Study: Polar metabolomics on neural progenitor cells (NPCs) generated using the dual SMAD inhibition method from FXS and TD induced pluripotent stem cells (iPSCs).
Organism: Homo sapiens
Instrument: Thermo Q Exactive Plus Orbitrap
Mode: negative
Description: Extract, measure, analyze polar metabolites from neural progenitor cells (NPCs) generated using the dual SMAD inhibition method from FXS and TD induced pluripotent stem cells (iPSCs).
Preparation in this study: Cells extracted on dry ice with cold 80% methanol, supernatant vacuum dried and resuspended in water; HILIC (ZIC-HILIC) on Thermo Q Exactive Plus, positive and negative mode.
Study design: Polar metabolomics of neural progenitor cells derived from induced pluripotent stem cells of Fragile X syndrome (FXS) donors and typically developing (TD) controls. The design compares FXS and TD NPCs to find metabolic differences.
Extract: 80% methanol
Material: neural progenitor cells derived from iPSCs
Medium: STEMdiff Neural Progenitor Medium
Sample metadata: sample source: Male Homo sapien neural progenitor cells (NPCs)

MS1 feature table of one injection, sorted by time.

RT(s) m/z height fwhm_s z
452 302.928 2.3e5 11 1
452 348.087 2.3e5 10 -
452 284.126 2.3e5 11 -
452 366.886 2.2e5 16 -
452 233.934 1.6e5 11 -
452 379.909 1.6e5 11 -
452 310.046 1.6e5 10 -
452 73.028 1.5e5 6 -
452 358.912 1.5e5 7 -
452 439.876 1.5e5 11 -
452 288.120 1.4e5 11 -
452 346.891 3.7e5 13 -
452 292.892 2.1e5 16 -
453 96.921 1.2e6 17 -
453 146.866 1.0e6 14 -
453 144.869 9.6e5 14 -
453 145.013 8.5e5 14 -
453 220.048 8.1e5 19 -
453 251.945 4.1e5 11 -
453 380.906 3.7e5 10 1
453 148.863 3.3e5 14 -
453 310.902 3.2e5 16 1
453 239.115 2.0e5 9 -
453 289.909 1.9e5 20 -
453 278.938 1.8e5 11 -
453 284.775 1.7e5 17 -
453 278.929 1.7e5 14 -
453 390.886 1.6e5 16 -
453 154.915 1.4e5 6 -
453 347.103 1.4e5 13 -
453 329.923 8.6e5 15 -
453 331.919 8.5e5 15 -
453 254.939 6.7e5 11 -
453 275.935 4.1e5 14 -
453 277.931 2.9e5 11 -
453 286.880 2.2e5 11 -
453 260.918 2.1e5 14 -
453 356.915 2.0e5 11 -
453 370.869 1.5e5 14 1
455 78.958 1.2e6 13 -
455 306.077 7.8e5 16 -
455 245.125 7.6e5 9 -
455 234.931 6.3e5 11 -
455 235.999 5.3e5 11 -
455 364.889 4.3e5 16 -
455 268.902 3.7e5 15 -
455 328.169 2.7e5 23 -
455 236.928 2.5e5 10 -
455 396.865 2.5e5 12 1
455 161.056 2.4e5 7 -
455 134.942 2.2e5 10 -
455 80.024 2.2e5 9 -
455 200.950 2.2e5 6 -
455 220.101 2.1e5 14 -
455 377.086 2.0e5 20 -
455 72.008 1.8e5 7 -
455 334.913 1.6e5 14 -
455 281.034 1.5e5 7 -
455 348.888 1.4e5 13 -
455 242.961 1.4e5 11 -
455 346.879 1.4e5 13 -
455 316.902 1.3e5 17 -
456 197.957 9.1e5 11 -
456 399.144 7.1e5 13 1
456 132.945 5.4e5 14 -
456 358.008 5.0e5 8 1
456 199.953 4.8e5 10 -
456 169.097 4.6e5 14 -
456 233.924 3.8e5 17 -
456 108.901 3.4e5 19 -
456 250.093 3.4e5 9 -
456 333.916 2.8e5 14 -
456 182.056 1.8e5 9 -
456 266.081 1.5e5 14 -
456 279.034 6.8e5 7 -
456 321.049 3.8e5 9 -
456 344.110 3.5e5 10 -
456 357.011 1.6e5 9 -
457 177.053 5.5e5 9 -
457 280.104 5.4e5 10 -
457 162.841 3.8e5 20 -
457 366.121 3.3e5 10 -
457 315.905 2.4e5 17 -
457 132.065 2.1e5 6 -
457 343.051 1.8e5 14 -
457 464.981 1.5e5 10 -
459 234.002 1.1e6 10 1
459 130.050 6.6e5 16 -
459 241.029 5.9e5 7 -
459 154.946 3.5e5 19 -
459 358.126 2.7e5 11 -
459 140.034 2.7e5 9 -
459 244.023 2.6e5 7 -
459 284.033 2.6e5 6 -
459 188.067 1.7e5 7 -
459 468.079 1.7e5 9 -
459 248.071 1.7e5 9 -
459 245.115 1.5e5 44 -
459 294.993 1.4e5 21 -
459 272.795 1.3e5 17 -
